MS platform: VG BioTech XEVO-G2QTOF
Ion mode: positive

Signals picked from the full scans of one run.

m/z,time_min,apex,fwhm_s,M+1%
105.002,0.72,1.2e3,7,-
105.002,0.73,1.6e3,6,13
110.008,0.75,4.5e4,6,-
223.988,0.75,1.9e4,4,-
200.972,0.75,1.9e4,3,-
128.018,0.75,1.7e4,6,17
151.034,0.75,1.4e4,6,18
111.009,0.75,7.7e3,4,-
112.006,0.75,7.4e3,6,1
182.961,0.75,7.2e3,4,-
224.989,0.75,5.7e3,4,-
225.987,0.75,5.7e3,4,17
202.970,0.75,5.6e3,4,-
201.973,0.75,5.5e3,4,-
132.998,0.75,3.6e3,6,-
268.947,0.75,3.0e3,3,-
114.987,0.75,3.0e3,6,-
86.992,0.75,2.4e3,4,-
183.962,0.75,2.3e3,8,-
184.960,0.75,2.2e3,4,-
383.928,0.75,2.1e3,3,-
270.946,0.75,1.5e3,4,-
376.100,0.84,1.2e3,4,-
173.128,0.86,8.1e3,4,8
104.107,0.86,7.0e3,4,-
176.091,0.86,4.5e3,7,-
160.097,0.86,8.6e2,5,-
130.049,0.88,1.8e4,5,5
148.060,0.88,1.6e4,4,5
159.076,0.88,3.0e3,4,-
120.065,0.88,2.3e3,4,-
304.150,0.88,2.3e3,5,-
102.054,0.88,1.7e3,12,-
162.112,0.88,8.7e2,6,-
118.086,0.89,3.1e3,5,7
98.984,0.89,2.2e3,6,-
116.070,0.93,2.3e4,5,-
193.070,0.93,1.8e4,6,-
129.054,0.93,7.4e3,6,-
157.049,0.93,6.3e3,6,-
111.044,0.93,5.6e3,6,-
139.038,0.93,5.6e3,7,-
203.049,0.93,1.5e3,6,-
69.033,0.93,1.2e3,6,-
146.117,0.93,1.1e3,6,-
97.028,0.93,7.8e2,6,-
128.107,0.95,2.2e4,5,9
381.079,0.95,1.9e4,8,13
244.081,0.95,1.8e4,5,9
262.092,0.95,1.6e4,5,10
264.107,0.95,1.5e4,5,-
246.097,0.95,1.3e4,5,12
84.044,0.95,7.3e3,7,6
82.029,0.95,4.6e3,5,-
442.156,0.95,4.3e3,7,-
523.178,0.95,4.3e3,5,-
100.039,0.95,2.9e3,7,-
351.070,0.95,2.2e3,9,14
70.065,0.95,2.1e3,8,-
226.071,0.95,2.0e3,5,-
343.113,0.95,2.0e3,5,16
525.192,0.95,1.5e3,5,-
158.118,0.95,1.2e3,5,-
127.038,0.95,1.1e3,8,-
206.101,0.95,9.1e2,7,-
85.029,0.95,8.3e2,7,-
345.129,0.97,3.8e3,5,-
142.086,0.97,8.5e2,7,-
144.102,0.97,8.5e2,5,-
302.063,0.99,4.3e3,7,-
300.048,0.99,1.9e3,7,-
142.122,1.01,2.9e4,9,9
188.091,1.16,1.2e3,7,-
118.086,1.20,9.8e2,5,-
152.055,1.22,1.0e3,4,-
129.018,1.24,2.6e3,10,7
130.086,1.24,8.4e2,5,12
157.013,1.25,1.2e3,8,7
139.002,1.25,2.1e3,6,11
128.106,1.29,1.9e4,4,8
70.065,1.29,2.1e3,4,-
142.086,1.30,1.0e3,5,-
100.039,1.33,2.0e3,7,5
300.048,1.33,1.9e3,7,9
576.088,1.33,1.2e3,6,-
244.082,1.35,1.2e4,7,12
262.092,1.35,1.1e4,6,11
523.178,1.35,7.1e3,5,9
442.155,1.35,4.6e3,5,18
343.113,1.35,3.6e3,5,-
82.028,1.35,3.3e3,7,6
524.179,1.35,1.8e3,6,-
226.071,1.35,1.8e3,6,-
345.128,1.37,2.1e3,5,15
347.144,1.42,2.4e3,7,19
264.108,1.43,1.0e4,7,10
246.097,1.43,7.4e3,8,10
84.044,1.43,5.4e3,7,4
302.063,1.43,3.4e3,7,10
129.017,1.50,3.7e3,8,4
139.002,1.50,2.4e3,10,9
393.983,1.50,1.1e3,5,-
157.013,1.50,1.1e3,8,-
437.973,1.50,7.8e2,7,45
111.007,1.52,9.7e2,8,-
188.091,1.54,1.2e3,12,-
160.107,1.61,1.1e3,9,-
153.040,1.69,1.5e3,8,-
142.122,1.75,6.3e4,6,10
319.215,1.75,7.9e2,5,-
182.081,1.78,1.5e3,4,17
165.054,1.79,8.9e2,5,-
170.045,1.80,1.5e3,6,-
138.091,1.81,1.2e4,5,9
121.064,1.82,6.6e4,5,9
241.154,1.82,8.1e2,9,11
181.049,1.87,7.8e2,6,-
132.101,1.88,7.2e3,5,5
86.096,1.88,1.6e3,5,10
143.034,1.92,4.0e3,6,6
186.076,1.92,2.7e3,6,14
152.056,1.92,1.0e3,4,-
153.018,1.92,9.3e2,4,-
125.023,1.93,1.3e3,6,5
229.155,1.95,7.9e2,9,-
188.092,1.98,1.4e4,4,12
150.054,2.01,9.8e2,4,-
221.093,2.02,1.5e3,4,-
175.086,2.02,1.0e3,2,16
180.087,2.02,8.0e2,3,-
203.081,2.02,2.0e3,4,-
168.101,2.05,4.8e3,4,8
151.075,2.05,1.8e4,4,10
383.145,2.06,7.9e2,2,17
181.049,2.10,9.7e2,5,-
342.140,2.11,1.1e3,3,16
306.118,2.12,1.3e3,4,18
88.112,2.14,1.6e3,4,-
163.039,2.17,1.5e3,3,-
139.038,2.19,9.2e2,3,-
413.192,2.20,8.2e2,4,32
368.101,2.21,1.7e3,4,17
200.127,2.21,1.3e3,3,-
251.139,2.21,9.7e2,4,-
206.047,2.22,8.9e2,4,-
166.086,2.28,1.7e4,4,11
120.080,2.28,9.5e3,4,8
197.080,2.34,4.0e3,5,11
188.037,2.34,1.4e3,5,-
165.055,2.34,8.1e2,5,-
227.102,2.36,8.0e2,4,-
676.243,2.38,2.8e3,4,35
279.133,2.39,1.1e3,4,-
333.145,2.40,1.3e3,3,-
155.034,2.40,9.9e2,4,-
220.118,2.42,5.4e3,3,-
251.138,2.44,8.6e3,4,16
660.173,2.44,1.4e3,5,35
660.167,2.45,1.7e3,3,30
249.122,2.50,1.1e3,4,-
219.050,2.51,1.8e3,7,-
235.143,2.51,1.9e3,3,-
397.196,2.52,4.3e3,3,23
660.254,2.55,1.1e3,3,-
206.045,2.55,1.1e3,4,-
438.135,2.55,8.7e2,12,-
180.102,2.56,2.7e3,3,11
122.096,2.57,1.4e3,3,17
105.069,2.57,1.6e3,5,-
158.961,2.59,1.2e3,32,-
438.144,2.64,1.1e3,2,-
165.091,2.64,1.9e3,6,-
179.034,2.66,1.1e3,5,9
461.192,2.66,8.5e2,6,25
178.049,2.67,2.0e3,4,-
298.098,2.67,1.2e3,8,-
163.039,2.69,8.1e4,5,11
265.155,2.69,1.7e4,4,14
355.103,2.69,1.7e4,5,17
239.095,2.69,3.0e3,5,-
181.049,2.69,2.4e3,5,9
393.058,2.69,1.8e3,9,-
183.064,2.69,1.6e3,5,13
177.054,2.69,1.5e3,4,-
325.092,2.69,1.0e3,7,-
145.028,2.69,8.1e2,5,-
1116.209,2.71,1.1e3,4,110
438.140,2.77,2.1e3,6,19
660.173,2.78,2.0e3,6,42
188.070,2.80,9.8e3,3,12
205.098,2.80,3.7e3,3,13
520.275,2.81,2.7e3,3,25
135.080,2.83,2.3e5,5,10
152.106,2.83,2.5e4,5,9
105.069,2.83,1.2e3,5,-
550.293,2.87,2.7e3,4,-
177.054,2.90,3.1e3,4,-
195.066,2.90,1.8e3,4,-
550.277,2.90,8.4e2,5,-
319.151,2.92,4.4e3,6,17
